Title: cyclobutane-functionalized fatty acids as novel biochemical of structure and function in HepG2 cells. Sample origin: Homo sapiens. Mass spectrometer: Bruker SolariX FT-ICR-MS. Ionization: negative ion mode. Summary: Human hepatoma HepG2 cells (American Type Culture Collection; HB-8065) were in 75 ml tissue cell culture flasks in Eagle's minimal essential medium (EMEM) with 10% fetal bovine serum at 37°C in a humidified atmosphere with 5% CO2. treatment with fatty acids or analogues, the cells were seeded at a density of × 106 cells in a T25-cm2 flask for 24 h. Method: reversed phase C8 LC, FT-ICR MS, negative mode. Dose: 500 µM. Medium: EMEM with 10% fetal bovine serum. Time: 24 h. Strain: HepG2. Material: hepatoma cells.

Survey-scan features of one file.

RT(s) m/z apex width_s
1573 1050.694 2.4e5 10
1574 766.520 3.1e7 22
1574 255.522 2.0e6 18
1574 1524.025 7.1e5 21
1574 383.278 4.5e5 21
1574 1561.019 2.7e5 13
1574 992.656 2.3e5 8
1574 153.315 2.3e5 20
1575 792.534 2.0e6 15
1575 383.264 2.7e5 21
1577 1498.005 1.0e6 22
1577 827.081 1.9e5 102
1578 864.551 2.2e5 22
1578 258.858 5.0e5 15
1578 774.524 2.5e5 11
1579 1510.008 5.6e5 18
1580 1483.993 3.1e5 11
1581 777.557 1.6e5 17
1582 258.858 5.3e5 10
1583 247.522 8.6e5 4
1583 691.536 2.4e5 14
1583 818.548 1.6e5 30
1586 690.493 2.9e5 14
1587 1194.725 4.6e5 8
1587 641.523 2.8e5 10
1588 789.528 5.6e5 32
1588 1505.047 1.5e5 16
1589 1032.684 3.0e6 10
1589 1447.998 5.9e5 20
1589 638.560 5.7e5 11
1589 1433.980 3.2e5 13
1589 1168.711 2.0e5 10
1589 344.257 1.6e5 12
1590 238.849 7.3e5 10
1590 1488.014 5.6e5 13
1590 1462.008 5.6e5 13
1590 986.683 2.3e5 8
1590 1730.150 2.1e5 9
1590 1532.013 1.8e5 15
1591 716.507 1.2e7 17
1591 810.505 4.3e5 21
1591 1450.006 3.2e5 15
1591 1704.144 2.6e5 9
1591 371.264 2.5e5 17
1591 358.269 1.9e5 16
1591 784.491 1.6e5 18
1592 742.521 3.0e7 17
1592 247.522 1.9e6 16
1592 1474.013 1.4e6 20
1592 664.574 5.0e5 14
1592 371.277 4.5e5 17
1592 773.562 1.6e5 50
1592 1445.036 1.5e5 14
1593 1006.671 2.1e6 9
1593 1460.001 1.2e6 13
1593 690.589 6.8e5 10
1593 238.849 6.8e5 8
1593 148.515 2.0e5 16
1593 1463.010 1.9e5 17
1594 1486.008 1.4e6 13
1594 1449.002 5.8e5 19
1594 780.535 3.7e5 21
1594 811.508 2.6e5 19
1594 790.530 1.8e5 27
1595 754.520 1.0e6 17
1595 247.856 7.8e5 18
1595 1489.016 2.4e5 15
1595 1512.023 3.8e5 15
1595 724.512 1.7e5 28
1596 788.524 1.3e6 35
1596 781.538 1.8e5 21
1596 844.585 1.7e5 23
1596 805.513 1.5e5 23
1597 870.642 1.5e6 10
1597 1502.029 4.1e5 28
1597 667.538 2.0e5 14
1598 844.628 6.9e5 8
1599 258.858 5.9e5 11
1599 826.085 3.1e5 270
1599 1513.027 2.7e5 19
1601 1016.691 9.1e5 9
1601 780.372 4.6e5 11
1603 990.677 1.0e6 10
1603 259.192 2.9e5 108
1603 777.499 1.8e5 96
1604 819.573 1.5e5 56
1605 776.525 1.1e7 122
1605 258.858 6.7e5 8
1605 814.538 3.9e5 37
1605 267.530 2.9e5 129
1605 637.576 2.2e5 11
1605 388.280 1.7e5 108
1605 1173.244 1.6e5 13
1607 803.542 2.6e6 132
1607 854.648 4.8e5 9
1607 678.589 4.2e5 13
1607 776.553 3.5e5 104
1607 779.533 3.1e5 39
1607 841.555 1.5e5 51
1608 802.519 4.1e5 133
